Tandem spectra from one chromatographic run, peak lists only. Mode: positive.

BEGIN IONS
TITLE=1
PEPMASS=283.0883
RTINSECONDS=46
91.0563 6
112.0499 8
119.0353 14
123.0802 13
131.0026 6
136.0624 100
137.0630 9
165.0587 5
166.0486 5
166.0727 7
170.9160 5
193.1010 4
217.0301 6
END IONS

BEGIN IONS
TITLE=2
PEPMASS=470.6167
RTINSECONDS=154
97.0294 4
159.0665 9
204.0883 100
205.0912 14
316.0359 11
334.0389 4
364.0461 7
460.0602 4
END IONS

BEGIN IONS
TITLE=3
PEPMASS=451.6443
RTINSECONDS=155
97.0289 13
130.0500 4
177.0773 4
204.0881 100
205.0917 14
END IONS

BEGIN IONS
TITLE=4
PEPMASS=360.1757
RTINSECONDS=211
84.0824 35
86.0967 80
93.0695 41
100.0759 100
105.0696 56
114.0559 33
125.0620 32
130.0902 33
132.0845 29
135.0789 34
138.0608 29
154.0856 33
189.0441 56
197.0586 37
239.0746 32
239.1041 50
277.0803 31
284.1237 37
342.1829 35
343.1585 52
358.2595 29
360.1737 92
END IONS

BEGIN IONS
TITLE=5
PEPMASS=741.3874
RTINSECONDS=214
245.0701 1
263.0799 1
415.1665 2
741.3868 100
END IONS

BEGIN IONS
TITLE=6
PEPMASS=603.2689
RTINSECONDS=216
227.0597 25
245.0706 45
263.0805 75
264.0839 11
415.1639 100
416.1695 14
417.1671 4
419.1650 6
433.1737 7
END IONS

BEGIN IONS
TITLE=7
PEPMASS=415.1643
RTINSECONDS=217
171.0364 7
189.0415 6
209.0489 12
209.0751 5
227.0603 43
245.0697 100
246.0808 5
263.0805 56
264.0833 8
413.2473 9
415.1665 5
END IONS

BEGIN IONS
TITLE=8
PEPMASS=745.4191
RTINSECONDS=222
137.0588 5
138.0606 4
293.0792 3
297.1107 4
343.0965 4
353.0980 4
387.0714 7
415.1430 4
557.2582 3
742.3961 9
743.3554 3
743.4079 5
745.4220 100
END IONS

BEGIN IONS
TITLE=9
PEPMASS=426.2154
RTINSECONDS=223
130.0871 20
137.0983 19
156.0790 16
177.0968 13
249.0879 20
272.0573 14
294.0349 29
295.0987 25
325.0722 15
339.0347 35
340.0366 25
343.0868 34
349.0201 21
357.0383 27
367.0265 54
368.0270 32
369.0612 16
385.0352 44
387.0765 27
423.2006 15
424.2690 24
426.2123 100
END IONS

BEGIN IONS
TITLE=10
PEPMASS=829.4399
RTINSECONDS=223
205.1276 2
211.0998 2
235.0620 2
295.1030 2
327.1031 1
336.0797 2
347.0968 1
387.0793 5
388.0808 2
425.1369 1
483.2050 1
499.2491 1
571.1477 1
699.1758 3
829.4394 100
END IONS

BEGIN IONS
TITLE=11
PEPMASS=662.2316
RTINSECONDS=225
249.0926 5
267.1022 23
295.0969 100
296.1008 19
313.1071 10
END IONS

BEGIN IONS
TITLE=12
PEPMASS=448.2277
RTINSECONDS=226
100.0752 5
107.0473 5
127.0476 5
135.0826 5
137.0611 7
146.0646 7
187.0818 5
233.0783 11
237.1105 5
343.0746 5
369.0710 10
371.1699 5
387.0763 15
403.1289 6
423.2041 5
433.2367 6
437.2395 6
445.2166 7
445.7235 7
446.2222 8
446.2693 6
448.2277 100
END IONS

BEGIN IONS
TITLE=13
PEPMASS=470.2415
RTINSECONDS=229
89.0611 3
110.0715 6
123.0803 3
133.0682 3
157.0693 4
205.0889 3
225.0959 3
267.1078 4
298.1360 3
303.1299 3
325.0751 4
343.0847 3
345.1834 5
347.1640 3
387.0778 8
393.2067 7
437.2289 4
467.2381 8
467.2941 4
467.7323 7
468.2248 4
470.2406 100
END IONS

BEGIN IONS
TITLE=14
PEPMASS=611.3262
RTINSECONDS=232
89.0589 3
133.0867 3
177.1123 1
217.1037 2
305.1561 2
349.1856 2
393.2107 2
437.2300 2
481.2612 2
586.3061 3
608.3159 25
608.8185 13
609.3172 8
609.8206 2
611.3239 100
END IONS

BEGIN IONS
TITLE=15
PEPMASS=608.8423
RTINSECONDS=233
89.0591 59
111.0430 24
133.0861 100
177.1117 25
199.0998 24
217.1029 43
261.1323 27
277.0937 19
287.1513 17
295.1110 26
305.1538 39
349.1843 57
393.2087 62
437.2390 73
438.2359 19
452.1805 30
481.2669 29
521.2675 15
525.2906 21
586.3053 36
587.2933 16
607.2964 15
END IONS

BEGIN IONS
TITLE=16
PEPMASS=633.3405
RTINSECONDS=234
89.0615 2
133.0864 4
177.1143 1
217.1069 1
287.1422 1
303.1364 1
305.1523 2
321.1676 1
323.1461 2
333.0661 2
343.1665 1
344.1742 1
349.1857 1
393.2116 2
437.2379 2
481.2629 1
608.3125 2
630.3282 22
630.8323 15
631.3318 6
631.8322 2
633.3384 100
END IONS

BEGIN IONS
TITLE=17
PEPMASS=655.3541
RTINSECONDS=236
87.0452 1
89.0610 2
133.0865 3
137.0601 1
177.1106 1
217.1030 1
243.1210 1
305.1563 1
311.0807 1
333.0616 1
349.1903 1
393.2063 1
437.2310 1
481.2596 1
525.2875 1
652.3411 16
652.8439 10
653.3400 4
653.8441 2
655.3510 100
END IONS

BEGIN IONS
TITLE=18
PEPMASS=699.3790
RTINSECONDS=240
89.0606 4
133.0864 5
177.1123 2
217.1045 1
243.1237 1
261.1243 1
287.1486 1
305.1562 1
331.1714 1
349.1842 1
367.2072 1
393.2088 2
437.2342 3
443.1938 1
481.2587 3
525.2834 1
569.3121 1
696.3693 16
696.8701 12
697.3737 6
697.8700 2
699.3768 100
END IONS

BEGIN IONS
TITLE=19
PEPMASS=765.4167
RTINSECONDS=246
89.0592 3
133.0864 4
137.0587 1
155.0695 1
177.1135 2
199.0993 1
261.1308 1
287.1523 1
305.1613 2
349.1894 2
393.2089 2
419.2323 1
437.2359 3
481.2670 3
525.2830 2
569.3164 1
607.2792 1
762.4113 11
762.9048 10
763.2933 1
763.4111 6
765.4152 100
END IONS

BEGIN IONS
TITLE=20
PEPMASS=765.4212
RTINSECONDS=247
89.0612 5
90.0645 2
111.0456 2
133.0859 11
134.0904 2
137.0606 4
155.0704 2
177.0529 2
177.1152 4
243.1196 3
331.1800 2
349.1868 2
369.2150 2
437.2336 3
481.2591 2
525.2895 2
569.3173 3
762.4128 10
762.9124 9
763.4103 6
763.9145 3
765.4166 100
END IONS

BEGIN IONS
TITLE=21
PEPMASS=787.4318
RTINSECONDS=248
89.0588 7
131.0704 2
133.0875 12
134.0907 2
139.0762 3
155.0735 4
173.1324 2
175.0951 2
177.1120 8
178.1124 2
199.1001 2
239.1486 2
305.1555 2
437.2361 2
525.2870 3
569.3251 2
583.1559 2
784.3534 2
784.4170 10
784.9194 10
785.4197 3
787.4291 100
END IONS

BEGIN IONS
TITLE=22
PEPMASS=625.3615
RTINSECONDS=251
468.2490 5
475.9948 4
477.9894 5
540.0058 13
558.0170 5
622.0282 100
623.0313 22
END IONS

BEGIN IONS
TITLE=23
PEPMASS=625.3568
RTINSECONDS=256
468.2507 4
477.9887 5
540.0048 12
622.0288 100
623.0322 26
END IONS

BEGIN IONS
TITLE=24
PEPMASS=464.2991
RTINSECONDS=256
107.0495 6
133.0958 6
135.0436 5
136.0615 12
137.0604 8
152.0556 13
157.0604 7
167.0725 5
173.0931 5
202.0922 5
223.0936 5
235.1342 5
239.0846 5
258.1361 5
287.1343 6
293.2138 6
303.1186 5
304.1400 5
344.1573 5
413.2575 5
462.2687 10
464.3016 100
END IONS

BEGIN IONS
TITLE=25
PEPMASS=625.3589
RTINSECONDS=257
477.9879 6
540.0065 13
558.0147 4
622.0285 100
623.0317 24
END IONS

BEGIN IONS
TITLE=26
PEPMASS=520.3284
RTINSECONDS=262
136.0742 1
137.0583 2
156.0772 1
173.1353 1
189.0496 1
232.1310 1
233.1514 2
251.1774 1
284.1674 1
307.1199 1
343.0932 2
384.2581 2
385.2610 2
402.2634 2
420.2762 3
422.2728 1
477.1142 3
517.2913 1
518.2357 2
518.2713 2
518.3138 2
520.3269 100
END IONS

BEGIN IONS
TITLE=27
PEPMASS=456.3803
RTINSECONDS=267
86.0965 7
109.0650 7
114.0925 7
119.0845 9
123.0407 9
140.1450 16
147.0459 7
157.0635 6
175.0323 5
199.1800 10
209.0781 11
223.0947 11
237.1101 7
239.1323 6
241.0783 5
290.2125 7
309.0921 5
385.1874 5
397.3470 16
398.3425 7
454.2555 9
456.3802 100
END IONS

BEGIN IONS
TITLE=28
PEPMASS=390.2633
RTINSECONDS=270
101.0588 2
133.0646 2
189.0537 2
232.1309 2
244.2036 2
272.2020 38
273.2031 5
274.2134 4
290.2107 20
291.2173 3
292.2279 2
390.2627 100
END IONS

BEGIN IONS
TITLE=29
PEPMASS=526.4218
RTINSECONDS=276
114.0921 6
199.1810 7
315.0519 9
331.0813 100
332.0838 18
333.0906 4
467.3887 6
524.4063 7
526.4197 90
END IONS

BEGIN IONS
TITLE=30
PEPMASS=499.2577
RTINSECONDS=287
251.0955 7
269.1064 35
287.1172 66
288.1204 9
305.1274 100
306.1307 13
323.1389 10
499.2567 11
END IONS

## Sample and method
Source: Rhinoceros unicornis
Mass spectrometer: maXis
Study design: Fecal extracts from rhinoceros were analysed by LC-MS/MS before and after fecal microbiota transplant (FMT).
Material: feces
Method: maXis C18 UHPLC positive
Extract: methanol
Data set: SD Zoo - Rhino FMT - Maxis
MassIVE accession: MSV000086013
